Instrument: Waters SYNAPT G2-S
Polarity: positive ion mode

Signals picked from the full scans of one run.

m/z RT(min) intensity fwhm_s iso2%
104.993 16.23 1.6e2 1 -
558.320 16.23 1.4e2 2 -
421.237 16.23 1.4e2 2 -
147.010 16.24 1.8e2 2 -
345.282 16.25 2.8e2 2 -
301.285 16.25 1.6e2 2 -
331.212 16.25 1.9e2 2 -
342.721 16.25 1.3e2 1 -
125.107 16.26 1.4e2 2 -
446.265 16.27 2.6e2 3 -
199.179 16.27 1.5e2 4 -
513.311 16.27 1.3e2 3 -
240.232 16.27 1.5e2 6 -
279.093 16.30 2.4e2 3 -
448.258 16.30 1.4e2 3 -
180.979 16.30 1.4e2 3 -
492.282 16.30 1.4e2 5 -
256.964 16.31 2.3e2 4 -
463.247 16.31 1.5e2 4 -
279.091 16.33 1.5e2 1 -
171.112 16.33 2.0e2 1 -
331.210 16.34 2.5e2 2 -
139.123 16.35 2.9e2 3 -
155.974 16.35 1.8e2 1 -
187.125 16.35 1.4e2 1 -
150.112 16.36 1.7e2 1 -
492.279 16.37 2.3e2 2 -
194.119 16.37 1.3e2 2 -
331.215 16.37 2.3e2 1 -
194.116 16.39 2.0e2 1 -
301.284 16.40 2.0e2 2 -
187.126 16.42 1.4e2 5 -
139.123 16.42 2.6e2 3 -
325.213 16.42 1.6e2 2 -
240.232 16.43 1.7e2 1 -
492.278 16.43 2.2e2 2 -
59.061 16.44 1.7e2 1 -
291.140 16.44 2.1e2 2 -
194.118 16.44 1.6e2 2 -
345.088 16.44 1.7e2 2 -
448.253 16.45 2.4e2 6 -
279.093 16.45 1.8e2 7 -
274.179 16.46 1.6e2 1 -
104.069 16.46 1.3e2 1 -
331.212 16.47 1.8e2 4 -
194.115 16.52 1.9e2 3 -
157.975 16.53 2.1e2 2 -
187.127 16.55 1.5e2 2 -
346.286 16.55 1.3e2 4 -
194.116 16.56 1.8e2 1 -
492.285 16.56 1.6e2 1 -
125.107 16.56 1.5e2 2 -
155.973 16.57 1.7e2 2 -
199.180 16.57 1.4e2 2 -
230.248 16.58 1.6e2 3 -
447.268 16.58 1.3e2 2 -
325.214 16.59 1.8e2 4 -
301.283 16.59 2.3e2 3 -
187.127 16.59 1.3e2 2 -
492.278 16.59 2.2e2 2 -
240.231 16.60 1.8e2 2 -
104.992 16.60 1.4e2 3 -
446.264 16.60 2.3e2 2 -
171.112 16.60 1.9e2 2 -
346.286 16.61 1.6e2 2 -
447.260 16.64 1.6e2 2 -
492.278 16.66 2.1e2 2 -
346.283 16.66 1.9e2 1 -
448.252 16.67 2.1e2 3 -
171.112 16.68 2.0e2 5 -
301.283 16.68 1.8e2 1 -
150.112 16.69 2.6e2 1 -
492.284 16.69 1.3e2 3 -
279.091 16.70 2.4e2 1 -
167.155 16.70 2.7e2 1 -
192.158 16.70 2.0e2 1 -
279.094 16.71 1.8e2 3 -
262.984 16.71 1.8e2 3 -
124.024 16.71 1.4e2 4 -
388.176 16.71 1.8e2 2 -
171.151 16.74 2.6e2 3 -
139.123 16.74 2.5e2 3 -
229.049 16.74 1.5e2 4 -
171.147 16.74 1.9e2 5 -
175.985 16.74 1.7e2 1 -
240.231 16.76 1.9e2 2 -
157.975 16.76 2.1e2 3 -
149.022 16.76 1.6e2 1 -
347.163 16.76 1.5e2 2 -
345.085 16.76 1.3e2 5 -
325.214 16.77 2.4e2 2 -
331.213 16.77 1.9e2 7 -
129.102 16.78 2.2e2 7 -
98.962 16.78 1.8e2 1 -
279.091 16.78 1.8e2 2 -
503.281 16.79 1.6e2 6 -
301.284 16.79 1.4e2 1 -
194.117 16.80 1.6e2 5 -
463.246 16.80 1.5e2 3 -
448.253 16.80 1.9e2 1 -
447.273 16.80 1.3e2 5 -
199.180 16.81 1.3e2 4 -
124.025 16.83 1.4e2 4 -
279.094 16.84 2.1e2 5 -
205.162 16.84 2.4e2 1 -
331.215 16.84 2.0e2 2 -
175.626 16.85 2.1e2 1 -
291.135 16.85 2.7e2 4 -
240.231 16.86 2.1e2 1 -
199.178 16.88 2.1e2 2 -
256.964 16.88 1.8e2 8 -
325.210 16.89 1.4e2 5 -
171.114 16.89 1.6e2 2 -
331.212 16.90 1.6e2 1 -
187.126 16.90 1.4e2 5 -
125.107 16.90 1.8e2 1 -
155.974 16.90 1.8e2 5 -
492.278 16.90 1.6e2 1 -
279.092 16.91 2.3e2 4 -
285.204 16.91 1.7e2 3 -
345.086 16.91 1.4e2 3 -
240.234 16.92 1.6e2 1 -
192.159 16.93 2.2e2 2 -
331.211 16.96 2.3e2 3 -
170.129 16.96 2.8e2 5 -
147.010 16.96 1.4e2 4 -
85.029 16.97 2.0e2 2 -
240.230 16.97 1.4e2 3 -
124.025 16.99 1.8e2 2 -
279.093 17.00 2.2e2 2 -
448.256 17.00 1.7e2 3 -
448.251 17.01 1.4e2 2 -
139.122 17.01 2.5e2 2 -
331.213 17.01 1.8e2 1 -
346.280 17.03 1.9e2 1 -
279.093 17.03 1.8e2 2 -
325.211 17.03 1.3e2 5 -
240.233 17.03 2.4e2 1 -
492.280 17.03 1.5e2 8 -
157.976 17.04 1.4e2 2 -
194.117 17.04 1.7e2 2 -
274.179 17.04 1.6e2 2 -
124.025 17.05 1.4e2 2 -
171.148 17.06 2.8e2 1 -
514.290 17.06 1.3e2 3 -
129.102 17.07 1.5e2 4 -
301.284 17.09 2.4e2 1 -
171.148 17.09 2.2e2 1 -
104.070 17.09 1.4e2 2 -
492.275 17.10 1.3e2 3 -
343.295 17.10 1.4e2 3 -
331.212 17.13 2.2e2 2 -
291.139 17.13 1.9e2 1 -
157.975 17.13 2.7e2 1 -
171.150 17.13 1.5e2 3 -
366.261 17.13 1.7e2 4 -
256.964 17.14 2.2e2 1 -
279.092 17.14 2.2e2 5 -
286.210 17.14 1.3e2 3 -
85.029 17.18 1.4e2 3 -
150.112 17.19 2.0e2 3 -
492.274 17.19 1.5e2 4 -
291.134 17.19 2.6e2 5 -
477.261 17.20 1.8e2 4 -
513.307 17.20 1.7e2 2 -
256.965 17.21 2.4e2 2 -
240.232 17.21 2.0e2 5 -
129.102 17.22 2.1e2 2 -
448.258 17.22 1.8e2 3 -
129.104 17.22 1.6e2 2 -
167.156 17.22 2.2e2 2 -
279.095 17.22 1.5e2 3 -
331.214 17.23 2.4e2 1 -
447.262 17.23 2.7e2 1 -
59.060 17.23 2.0e2 2 -
240.235 17.25 2.1e2 2 -
256.964 17.25 2.0e2 1 -
448.253 17.25 2.9e2 2 -
205.162 17.26 2.1e2 2 -
129.102 17.26 2.1e2 2 -
171.112 17.26 1.8e2 2 -
199.180 17.26 1.6e2 5 -
230.250 17.27 1.4e2 1 -
187.126 17.27 1.4e2 1 -
301.283 17.27 1.4e2 4 -
256.964 17.28 1.8e2 2 -
492.279 17.29 1.8e2 1 -
157.974 17.29 2.2e2 2 -
274.180 17.31 1.4e2 3 -
421.235 17.31 1.9e2 7 -
59.060 17.31 1.4e2 3 -
346.290 17.31 2.2e2 3 -
149.023 17.31 1.6e2 4 -
139.122 17.33 2.8e2 3 -
301.284 17.33 1.5e2 2 -
325.210 17.33 1.5e2 3 -
230.247 17.34 1.5e2 2 -
256.964 17.35 2.4e2 2 -
171.113 17.35 1.5e2 2 -
448.246 17.35 1.4e2 2 -
308.708 17.35 1.3e2 1 -
85.028 17.36 2.2e2 2 -
171.149 17.36 2.2e2 8 -
331.214 17.36 1.5e2 4 -
447.270 17.36 1.3e2 2 -
244.644 17.38 1.4e2 3 -
279.093 17.40 2.5e2 3 -
240.231 17.40 2.3e2 4 -
513.307 17.41 2.1e2 3 -
325.210 17.41 1.6e2 2 -
129.102 17.43 1.7e2 3 -
199.179 17.44 1.7e2 3 -
446.271 17.44 2.0e2 3 -
171.112 17.44 1.3e2 3 -
331.212 17.44 1.9e2 2 -
492.279 17.44 1.8e2 2 -
448.254 17.45 2.3e2 2 -
491.272 17.45 2.5e2 1 -
347.286 17.45 1.7e2 3 -
558.322 17.46 1.6e2 3 -
286.208 17.46 2.0e2 1 -
514.289 17.46 1.4e2 2 -
307.188 17.46 1.3e2 1 -
59.061 17.47 1.3e2 4 -
446.264 17.47 2.3e2 4 -
463.244 17.47 1.8e2 1 -
187.125 17.49 1.5e2 2 -
331.212 17.50 2.8e2 3 -
279.093 17.50 2.2e2 3 -
125.106 17.50 1.3e2 4 -
301.287 17.50 1.3e2 3 -
331.714 17.51 1.6e2 4 -
157.975 17.51 2.8e2 2 -
150.112 17.51 2.0e2 1 -
129.102 17.51 1.5e2 2 -
344.255 17.51 1.4e2 4 -
159.970 17.52 1.3e2 3 -
367.264 17.52 1.3e2 2 -
124.025 17.52 1.3e2 1 -
240.232 17.53 1.7e2 6 -
448.248 17.54 1.7e2 2 -
256.965 17.55 1.7e2 4 -
230.247 17.55 1.8e2 1 -
446.267 17.55 2.8e2 2 -
331.215 17.55 2.4e2 1 -
342.718 17.56 1.7e2 1 -
366.262 17.57 2.3e2 4 -
199.180 17.57 1.5e2 6 -
331.212 17.57 1.5e2 2 -
301.284 17.58 1.6e2 2 -
194.117 17.58 2.0e2 6 -
344.259 17.58 1.6e2 1 -
125.107 17.58 1.5e2 4 -
344.301 17.58 2.1e2 3 -
448.256 17.59 2.4e2 1 -
492.281 17.60 2.8e2 3 -
279.093 17.60 2.4e2 3 -
256.966 17.60 1.5e2 5 -
171.112 17.62 1.7e2 3 -
155.974 17.63 1.8e2 6 -
477.262 17.64 1.5e2 7 -
59.060 17.65 1.8e2 3 -
447.270 17.65 1.7e2 5 -
347.293 17.65 1.6e2 4 -
150.111 17.67 1.3e2 2 -
513.310 17.67 2.0e2 3 -
171.149 17.68 2.7e2 3 -
344.257 17.69 1.6e2 2 -
446.266 17.69 2.3e2 1 -
491.271 17.70 1.8e2 1 -
205.161 17.70 1.4e2 3 -
463.246 17.70 1.3e2 2 -
157.974 17.71 2.6e2 1 -
194.116 17.71 1.4e2 1 -
240.231 17.72 1.7e2 2 -
171.148 17.72 1.7e2 2 -
230.247 17.72 1.3e2 3 -
171.112 17.73 1.4e2 4 -
342.721 17.73 1.3e2 4 -
59.061 17.73 1.8e2 1 -
256.964 17.74 1.8e2 1 -
194.117 17.74 2.0e2 1 -
187.127 17.75 1.6e2 2 -
307.186 17.76 1.5e2 1 -
279.094 17.76 1.9e2 4 -
448.252 17.76 1.7e2 3 -
150.112 17.77 1.5e2 2 -
492.280 17.77 1.6e2 2 -
325.209 17.77 1.3e2 2 -
366.259 17.77 2.9e2 2 -
514.292 17.77 1.3e2 2 -
125.107 17.78 1.4e2 3 -
344.251 17.78 1.9e2 1 -
230.247 17.78 1.3e2 8 -
331.212 17.79 2.7e2 2 -
183.173 17.79 1.8e2 2 -
240.231 17.80 2.2e2 4 -
187.127 17.80 1.6e2 1 -
175.626 17.80 1.8e2 5 -
492.284 17.81 2.6e2 3 -
388.177 17.81 1.4e2 4 -
366.262 17.81 2.9e2 3 -
139.123 17.85 2.7e2 4 -
344.256 17.85 1.9e2 3 -
194.117 17.85 1.8e2 4 -
366.256 17.85 1.5e2 3 -
347.288 17.86 2.1e2 1 -
448.248 17.86 1.9e2 3 -
155.975 17.86 1.8e2 1 -
205.161 17.86 1.3e2 1 -
171.150 17.87 2.0e2 2 -
157.133 17.87 1.8e2 1 -
514.295 17.88 1.6e2 4 -
492.280 17.89 2.4e2 3 -
256.963 17.90 2.2e2 2 -
205.162 17.91 1.5e2 2 -
125.107 17.91 1.4e2 6 -
244.643 17.91 1.3e2 2 -
367.262 17.91 1.3e2 2 -
291.139 17.91 2.0e2 2 -
492.276 17.92 2.2e2 1 -
171.149 17.93 2.5e2 2 -
199.180 17.93 1.6e2 5 -
129.102 17.94 1.8e2 1 -
187.125 17.94 1.3e2 2 -
513.307 17.94 2.4e2 1 -
325.215 17.94 1.5e2 3 -
240.230 17.94 1.5e2 2 -
139.122 17.95 1.7e2 1 -
171.113 17.95 1.4e2 3 -
359.164 17.95 1.4e2 2 -
344.896 17.95 2.3e2 2 -
421.236 17.95 1.3e2 2 -
492.279 17.96 2.1e2 3 -
171.112 17.96 1.7e2 2 -
463.247 17.96 1.7e2 1 -
347.286 17.97 2.5e2 3 -
301.284 17.97 2.0e2 1 -
301.287 17.98 1.4e2 1 -
388.178 17.98 2.3e2 1 -
175.626 17.98 2.1e2 2 -
171.149 17.99 2.1e2 1 -
153.140 17.99 1.5e2 1 -
150.113 18.00 1.8e2 3 -
199.180 18.00 1.7e2 1 -
307.189 18.00 2.1e2 2 -
344.258 18.00 2.0e2 3 -
244.644 18.00 1.8e2 2 -
347.291 18.01 2.7e2 1 -
183.174 18.01 2.2e2 2 -
446.263 18.01 2.1e2 2 -
157.975 18.01 2.0e2 5 -
463.248 18.01 1.7e2 1 -
347.285 18.02 2.5e2 4 -
489.260 18.02 1.5e2 4 -
286.208 18.03 2.1e2 3 -
492.282 18.03 1.8e2 4 -
331.213 18.03 3.0e2 4 -
331.216 18.04 1.3e2 3 -
342.722 18.07 1.8e2 3 -
129.102 18.07 1.8e2 3 -
153.139 18.07 1.3e2 5 -
448.253 18.08 2.3e2 7 -
286.210 18.09 2.7e2 1 -
513.313 18.09 1.3e2 6 -
388.180 18.09 1.8e2 4 -
344.309 18.10 1.9e2 2 -
187.126 18.10 1.7e2 1 -
194.117 18.10 2.9e2 1 -
286.208 18.10 2.8e2 3 -
240.232 18.10 1.8e2 3 -
139.123 18.11 3.0e2 4 -
155.975 18.11 2.6e2 2 -
307.186 18.11 2.2e2 5 -
344.229 18.11 1.4e2 2 -
171.148 18.12 2.1e2 2 -
157.975 18.12 2.5e2 2 -
344.256 18.12 2.2e2 3 -
331.213 18.13 2.4e2 1 -
325.211 18.13 1.6e2 2 -
150.112 18.13 1.6e2 2 -
492.285 18.13 1.6e2 2 -
361.178 18.13 1.5e2 1 -
345.255 18.15 1.9e2 1 -
291.136 18.16 2.9e2 1 -
149.024 18.16 1.8e2 1 -
344.250 18.17 1.6e2 2 -
347.287 18.17 2.8e2 2 -
331.209 18.17 2.4e2 1 -
256.965 18.18 2.0e2 2 -
446.272 18.18 1.4e2 2 -
205.162 18.18 1.5e2 1 -
150.113 18.19 1.6e2 2 -
129.102 18.19 2.2e2 1 -
240.232 18.19 2.0e2 1 -
442.248 18.19 1.4e2 1 -
367.264 18.20 2.0e2 2 -
301.282 18.21 1.9e2 2 -
514.294 18.21 1.8e2 2 -
513.313 18.21 1.7e2 3 -
